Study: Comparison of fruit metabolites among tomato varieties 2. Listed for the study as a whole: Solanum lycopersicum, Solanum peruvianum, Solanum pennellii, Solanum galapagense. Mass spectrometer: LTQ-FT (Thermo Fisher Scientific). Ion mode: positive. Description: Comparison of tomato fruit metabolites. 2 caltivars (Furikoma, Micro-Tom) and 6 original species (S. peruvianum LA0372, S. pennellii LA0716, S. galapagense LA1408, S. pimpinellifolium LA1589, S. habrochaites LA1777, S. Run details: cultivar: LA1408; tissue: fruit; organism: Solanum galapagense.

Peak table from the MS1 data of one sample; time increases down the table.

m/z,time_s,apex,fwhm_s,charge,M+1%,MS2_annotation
610.399,1200,3.6e5,7,1,46,
1066.553,1200,1.3e5,7,-,-,
563.790,1202,1.5e5,5,-,-,
611.182,1205,1.6e5,10,1,18,
611.161,1207,8.9e6,10,1,24,
611.150,1207,1.3e6,10,1,29,
1050.560,1207,8.7e5,8,1,51,
1221.336,1207,3.6e5,8,1,56,
830.864,1207,1.4e5,8,2,92,
594.392,1207,1.3e5,6,1,35,
525.780,1208,6.1e5,8,2,53,
594.405,1208,2.6e5,10,1,36,
235.181,1212,2.9e5,8,-,-,
1034.561,1213,2.4e5,7,1,54,
435.130,1213,1.3e5,8,-,-,
810.420,1217,1.7e5,35,-,-,
1030.527,1222,1.4e5,7,1,46,
609.283,1224,3.4e5,24,-,-,
810.921,1224,1.5e5,31,1,14,
235.181,1228,3.6e5,22,-,-,
1048.539,1228,1.5e5,7,1,50,
525.780,1231,1.3e5,8,-,-,
1050.558,1231,1.3e5,8,1,50,
517.783,1233,1.5e6,8,2,55,
578.408,1233,1.4e6,8,1,37,
1052.575,1233,1.0e6,8,1,55,
526.296,1233,3.2e5,8,2,59,
561.774,1233,3.1e5,6,-,-,
436.756,1233,1.4e5,8,-,-,
526.789,1233,1.3e5,8,-,-,
1032.548,1236,1.2e6,10,1,58,
609.287,1236,2.4e5,18,-,-,
576.392,1238,3.0e5,6,-,-,
516.774,1238,2.5e5,14,-,-,
1032.505,1238,1.5e5,8,-,-,
554.783,1239,7.4e5,8,-,-,
652.410,1239,6.6e5,8,1,34,
1108.568,1239,6.1e5,8,1,53,
235.181,1239,3.4e5,16,-,-,
619.213,1239,1.2e5,18,-,-,
457.158,1241,4.6e5,14,-,-,
376.041,1241,2.3e5,12,-,-,
555.791,1243,3.0e6,8,2,52,
636.415,1243,1.5e6,8,-,-,
1110.584,1243,1.3e6,8,1,69,
564.306,1243,7.3e5,8,2,55,
654.427,1243,6.5e5,8,1,34,
555.781,1243,4.7e5,8,2,47,
474.361,1243,1.5e5,8,-,-,
638.423,1243,1.0e5,8,-,-,
535.206,1245,1.8e5,8,-,-,
497.114,1249,5.5e5,10,1,15,
745.169,1249,4.5e5,10,-,-,
718.279,1249,1.8e5,10,-,-,
515.126,1251,4.6e5,10,1,19,
763.181,1251,2.0e5,8,-,-,
368.156,1251,1.9e5,10,-,-,
380.033,1251,1.1e5,37,1,18,
351.130,1251,1.1e5,12,-,-,
538.142,1251,1.0e5,8,-,-,
381.176,1253,3.1e5,8,1,17,
1357.635,1255,2.5e5,10,1,66,
561.772,1257,1.1e5,10,-,-,
679.319,1261,2.1e5,8,-,-,
1375.653,1261,2.1e5,8,1,82,
1044.542,1261,2.0e5,6,-,-,
901.482,1261,1.8e5,10,1,40,
739.428,1261,1.2e5,12,1,43,
595.386,1261,1.1e5,8,1,32,
841.353,1264,4.5e5,14,1,40,
235.181,1264,3.8e5,32,1,14,
595.167,1266,9.8e5,8,1,29,
595.156,1266,1.3e5,8,-,-,
1359.652,1268,4.7e5,12,1,72,
857.273,1268,1.7e5,8,1,44,
903.499,1268,1.6e5,12,1,40,
1359.585,1268,1.1e5,10,1,76,
511.313,1270,2.0e5,10,-,-,
235.181,1272,3.3e5,21,-,-,
1048.538,1272,2.8e5,6,1,46,
1046.557,1275,9.1e5,7,1,52,
523.781,1275,3.4e5,7,2,46,
590.407,1275,3.4e5,7,1,32,
1028.513,1277,1.1e5,9,1,49,
949.265,1279,1.1e5,7,1,40,
1044.540,1281,1.8e5,7,1,50,
427.197,1282,1.4e5,8,-,-,
951.480,1286,8.5e5,8,1,48,
182.190,1286,4.2e5,8,-,-,
182.190,1288,4.3e5,10,-,-,
673.293,1294,2.0e6,8,1,29,
319.139,1294,4.2e5,10,1,13,
378.036,1294,4.0e5,187,-,-,
690.320,1294,2.8e5,8,1,23,
1009.440,1294,2.7e5,8,1,45,
354.177,1294,2.3e5,10,1,11,
585.205,1294,1.5e5,8,-,-,
695.294,1298,5.3e5,8,1,34,
235.181,1300,3.6e5,35,1,14,
841.353,1300,1.9e5,8,1,42,
757.439,1300,1.2e5,8,-,-,
1213.590,1300,1.1e5,8,1,54,
1343.655,1300,1.1e5,8,1,67,
380.033,1302,1.1e5,42,-,-,
576.390,1314,1.2e5,7,-,-,
516.773,1314,1.0e5,7,2,65,
1032.542,1315,1.8e5,7,1,57,
935.488,1321,3.2e5,7,1,37,
611.380,1321,1.1e5,7,1,24,
1092.563,1323,4.7e5,7,1,58,
546.784,1323,3.9e5,9,2,55,
636.412,1323,3.4e5,9,1,31,
1195.581,1323,1.2e5,11,1,71,
300.123,1325,5.7e5,9,1,9,
741.448,1333,4.5e5,10,1,40,
1213.600,1333,3.3e5,8,1,62,
599.302,1333,2.9e5,10,2,60,
1205.600,1333,2.3e5,8,2,123,
1034.562,1335,1.3e6,8,1,57,
1197.601,1335,8.6e5,12,1,68,
517.783,1335,7.9e5,8,2,53,
578.408,1335,7.7e5,8,1,41,
235.181,1335,3.7e5,21,-,-,
457.157,1335,2.0e5,12,1,16,
526.296,1335,1.4e5,8,2,41,
1092.567,1338,2.4e5,8,1,54,
546.785,1338,2.1e5,8,2,49,
636.414,1338,1.6e5,8,-,-,
435.129,1344,4.0e5,10,1,20,
235.181,1344,3.6e5,25,-,-,
380.033,1344,1.1e5,52,1,15,
610.286,1348,1.2e5,151,-,-,
810.417,1350,2.0e5,96,2,84,
330.134,1352,3.4e5,9,1,6,
235.181,1352,3.3e5,7,-,-,
447.129,1354,2.8e5,7,1,19,
1181.597,1364,8.7e5,11,1,62,
1181.553,1364,1.1e5,11,1,65,
969.401,1366,1.3e5,11,1,61,
376.039,1368,3.9e5,151,1,15,
477.140,1370,1.3e5,10,-,-,
343.137,1372,2.9e5,7,-,-,
342.133,1374,1.7e6,9,1,18,
1048.573,1381,7.2e5,7,1,52,
1106.543,1381,4.6e5,11,1,56,
524.789,1381,4.3e5,7,2,50,
592.422,1381,4.0e5,7,1,33,
553.774,1381,3.3e5,11,2,60,
650.392,1381,2.9e5,11,1,32,
457.157,1381,1.3e5,9,-,-,
533.302,1381,1.0e5,7,2,60,
378.035,1383,3.9e5,32,-,-,
235.181,1385,3.6e5,32,1,14,
609.282,1385,3.5e5,149,-,-,
679.300,1388,4.8e5,9,1,34,
142.098,1392,1.1e5,14,-,-,
1093.472,1393,6.1e5,9,-,-,
1457.966,1393,1.1e5,7,-,-,
1093.253,1395,4.7e6,10,2,76,
1093.005,1395,3.0e6,10,2,158,
1092.758,1395,1.0e6,9,-,-,
1093.721,1395,4.1e5,9,-,-,
1456.688,1395,1.9e5,7,3,230,
1457.242,1395,1.5e5,7,1,54,
1456.907,1395,1.2e5,7,1,62,
1457.573,1395,1.2e5,9,-,-,
1093.224,1397,1.1e6,9,1,13,
235.181,1399,3.4e5,18,-,-,
1135.534,1399,2.4e5,9,2,133,
1135.784,1400,3.5e5,5,2,69,
1107.504,1402,7.2e5,8,2,69,
1107.255,1402,5.1e5,7,1,73,
435.131,1402,3.6e5,13,1,19,
1107.006,1402,2.0e5,7,-,-,
679.298,1407,3.7e6,7,1,34,
679.284,1407,5.0e5,7,1,35,
1192.308,1407,1.2e5,7,2,132,
1192.559,1408,1.3e5,7,1,32,
457.209,1410,1.5e5,9,-,-,
521.131,1411,3.1e5,8,1,19,
235.181,1413,3.8e5,23,1,13,
1164.040,1415,1.3e6,7,2,80,
1163.791,1415,7.9e5,7,2,169,
1163.543,1415,2.8e5,9,-,-,
931.636,1415,2.0e5,7,-,-,
931.436,1415,1.7e5,7,-,-,
1260.085,1415,1.6e5,7,-,-,
931.837,1415,1.2e5,7,-,-,
931.236,1415,1.1e5,7,-,-,
1163.750,1415,1.1e5,9,2,127,
378.035,1418,4.1e5,118,1,16,
235.180,1427,3.4e5,7,-,-,
551.140,1427,2.7e5,9,1,26,
380.032,1429,1.2e5,71,-,-,
677.281,1434,2.8e5,7,1,33,
235.180,1438,3.7e5,67,1,14,
427.160,1438,1.4e5,7,-,-,
235.181,1462,3.3e5,10,-,-,
376.038,1470,4.1e5,118,-,-,
807.344,1490,5.9e5,14,1,42,
224.186,1503,1.5e5,13,1,11,
509.295,1503,1.0e5,11,1,26,
380.032,1504,1.3e5,70,-,-,
235.181,1506,3.3e5,11,-,-,
807.344,1512,2.7e6,9,1,42,
235.181,1512,3.6e5,9,1,14,
235.180,1515,3.3e5,6,1,15,
235.180,1523,3.6e5,8,-,-,
235.180,1538,3.5e5,27,-,-,
619.207,1540,2.2e5,8,1,23,
965.458,1540,2.0e5,8,1,49,
235.180,1570,3.5e5,26,1,14,
314.138,1570,2.9e5,9,1,18,
380.032,1574,1.3e5,45,-,-,
235.181,1576,3.5e5,7,1,16,
235.180,1580,3.5e5,17,1,16,
541.264,1585,2.2e5,10,1,30,
235.180,1599,3.5e5,28,-,-,
474.158,1614,1.1e5,10,1,27,
235.180,1634,3.7e5,30,1,15,
609.280,1638,4.7e5,286,-,-,
810.414,1638,2.2e5,304,2,86,
380.033,1640,1.1e5,16,-,-,
235.180,1658,3.8e5,37,-,-,
610.284,1658,1.7e5,289,-,-,
380.032,1662,1.3e5,146,-,-,
235.180,1685,3.5e5,28,-,-,
273.071,1696,7.6e5,6,1,14,
273.075,1699,2.0e7,12,1,12,
274.079,1706,7.6e5,6,-,-,
235.180,1713,3.7e5,16,1,13,
274.079,1714,1.3e5,10,-,-,
235.180,1723,3.4e5,12,-,-,
303.086,1724,2.7e5,10,1,14,
235.181,1730,3.2e5,7,-,-,
273.076,1731,1.1e5,6,-,-,
235.180,1735,3.9e5,27,1,14,
273.075,1737,1.2e5,13,-,-,
273.076,1751,5.2e5,10,1,15,
244.191,1751,1.2e5,7,-,-,
235.181,1759,3.7e5,8,-,-,
303.086,1775,6.0e5,7,1,15,
303.086,1778,4.7e5,8,1,20,
235.180,1779,4.0e5,28,1,14,
235.180,1796,4.4e5,24,1,12,
380.032,1802,1.5e5,92,-,-,
235.181,1809,3.6e5,9,1,15,
235.180,1815,3.9e5,14,1,14,
317.288,1820,1.4e5,8,-,-,
316.284,1822,7.5e5,8,1,16,
380.032,1823,1.3e5,6,-,-,
235.181,1833,3.9e5,9,-,-,
380.032,1835,1.4e5,7,1,17,
235.180,1839,4.2e5,19,-,-,
380.032,1852,1.5e5,37,-,-,
380.032,1872,1.6e5,32,-,-,
235.180,1877,4.6e5,22,-,-,
235.180,1886,4.6e5,17,-,-,
318.300,1888,1.0e6,8,1,18,
380.032,1889,1.5e5,20,1,14,
380.032,1903,1.4e5,16,-,-,
235.180,1905,4.7e5,11,-,-,
380.032,1925,1.6e5,24,1,17,
235.181,1929,4.4e5,9,-,-,
235.180,1945,4.8e5,22,1,12,
235.180,1959,5.1e5,23,-,-,
380.032,1965,1.7e5,53,1,16,
235.180,1975,5.3e5,22,1,15,
380.032,1985,1.5e5,20,1,17,
235.180,1987,4.6e5,10,-,-,
380.032,1997,1.5e5,18,-,-,
235.180,1999,4.8e5,14,-,-,
235.180,2008,5.2e5,19,1,14,
376.039,2023,5.0e5,11,-,-,
677.374,2023,1.3e5,11,1,35,
235.180,2027,5.1e5,12,-,-,
235.181,2032,4.6e5,14,1,1,
266.232,2038,2.0e5,5,-,-,
376.038,2039,5.7e5,534,-,-,
327.337,2042,2.5e5,8,-,-,
713.511,2042,1.5e5,8,1,41,
249.206,2046,4.4e5,20,1,10,
387.180,2046,2.7e5,10,1,22,
404.207,2046,1.1e5,13,-,-,
790.380,2046,1.0e5,10,1,43,
266.233,2047,5.0e5,18,1,14,
249.206,2049,4.1e5,7,-,-,
249.206,2059,1.4e5,6,-,-,
235.180,2063,4.7e5,34,-,-,
380.032,2063,1.6e5,21,1,16,
253.082,2067,4.0e5,12,1,6,
253.085,2068,8.1e6,12,1,15,
505.164,2068,1.7e6,8,1,33,
254.089,2073,7.9e5,7,1,12,
254.090,2077,2.0e5,8,-,-,
253.086,2083,2.6e5,5,-,-,
376.039,2084,4.8e5,6,-,-,
235.180,2086,5.0e5,13,-,-,
810.416,2089,2.6e5,1462,-,-,
380.032,2089,1.7e5,31,-,-,
235.180,2104,5.4e5,28,1,14,
235.181,2115,4.8e5,12,1,15,
376.038,2128,6.0e5,89,1,13,
235.180,2128,5.3e5,26,-,-,
376.038,2145,5.5e5,19,1,15,
235.180,2148,5.4e5,9,1,15,
518.325,2156,1.7e5,11,1,25,
235.181,2168,4.9e5,7,-,-,
235.180,2173,5.5e5,36,1,13,
378.035,2175,6.0e5,506,-,-,
376.038,2175,5.8e5,28,-,-,
327.008,2175,1.2e5,15,1,9,
235.181,2176,5.2e5,7,1,13,
378.036,2192,5.6e5,9,-,-,
235.181,2197,5.4e5,24,-,-,
518.325,2199,1.4e5,12,1,29,
235.181,2200,5.0e5,7,1,16,
376.038,2204,5.8e5,33,1,15,
235.181,2206,5.5e5,7,1,15,
235.180,2210,5.6e5,17,-,-,
378.036,2221,5.5e5,10,1,1,
478.293,2227,6.3e5,9,1,22,
235.181,2232,5.6e5,35,-,-,
378.036,2233,6.0e5,17,-,-,
376.038,2233,5.8e5,41,-,-,
811.419,2233,1.0e5,943,-,-,
378.035,2242,5.5e5,64,1,16,
235.181,2242,5.3e5,6,-,-,
235.181,2256,5.4e5,11,-,-,
478.293,2268,5.8e5,11,1,24,
378.036,2270,5.4e5,8,1,2,
235.181,2278,5.4e5,32,-,-,
415.212,2281,5.9e5,10,1,22,
846.446,2281,1.6e5,9,1,47,
1023.490,2281,1.5e5,15,1,53,
790.246,2281,1.4e5,12,1,32,
432.239,2283,2.1e5,12,1,22,
235.181,2304,5.3e5,7,1,14,
235.181,2311,5.9e5,30,1,13,
378.035,2317,5.9e5,65,-,-,
235.181,2322,5.6e5,21,-,-,
520.340,2328,1.3e6,12,1,25,
520.332,2328,1.8e5,12,1,24,
378.035,2347,6.0e5,35,-,-,
235.181,2349,5.9e5,22,-,-,
311.222,2349,1.3e5,7,1,20,
311.222,2352,1.8e5,9,1,15,
433.259,2354,2.8e5,15,1,2,
235.181,2358,5.9e5,11,1,15,
235.181,2362,6.0e5,8,1,15,
378.035,2376,5.8e5,24,-,-,
346.093,2377,2.9e5,11,1,14,
520.340,2378,1.3e6,14,1,26,
235.181,2378,5.9e5,19,-,-,
235.181,2390,5.9e5,26,1,14,
454.293,2397,9.1e5,11,1,23,
454.287,2397,1.5e5,11,1,18,
311.222,2401,4.8e5,10,1,15,
378.035,2406,6.1e5,25,-,-,
311.223,2408,1.2e5,11,-,-,
758.570,2412,5.4e5,543,1,43,
235.181,2416,6.0e5,12,1,14,
235.181,2422,5.7e5,9,-,-,
378.035,2437,5.9e5,40,-,-,
540.613,2442,1.2e5,445,3,75,
235.181,2459,5.3e5,8,-,-,
311.222,2467,2.8e5,11,1,15,
919.497,2467,1.1e5,13,1,62,
235.181,2469,6.5e5,31,1,14,
378.035,2469,5.7e5,22,-,-,
235.181,2474,5.7e5,7,-,-,
378.035,2480,6.3e5,27,-,-,
293.211,2485,1.7e5,10,1,17,
338.342,2485,1.3e5,61,1,24,C22H44NO+
380.033,2490,1.6e5,9,-,-,
338.343,2490,1.2e5,9,1,26,
378.035,2499,6.2e5,26,-,-,
235.181,2501,6.0e5,25,-,-,
235.181,2505,5.6e5,11,-,-,
557.458,2517,3.9e5,8,1,36,
610.285,2517,2.1e5,1163,-,-,
279.232,2517,1.3e5,9,1,16,
378.035,2520,6.8e5,22,-,-,
378.035,2535,6.1e5,24,-,-,
311.222,2537,1.7e5,13,-,-,
235.181,2545,6.0e5,13,-,-,
235.181,2565,5.8e5,7,-,-,
235.181,2575,6.5e5,64,1,15,
496.333,2577,1.6e5,20,1,25,
496.340,2578,1.1e6,18,1,23,
522.357,2598,3.2e5,18,1,27,
295.227,2618,1.0e6,10,1,18,
295.227,2623,4.5e5,6,-,-,
235.181,2637,6.8e5,13,-,-,
235.181,2657,6.5e5,18,-,-,
380.033,2671,1.9e5,338,1,17,
235.181,2673,6.8e5,83,-,-,
617.516,2675,1.4e5,69,-,-,
779.571,2675,1.3e5,64,1,49,
235.181,2691,7.1e5,15,1,13,
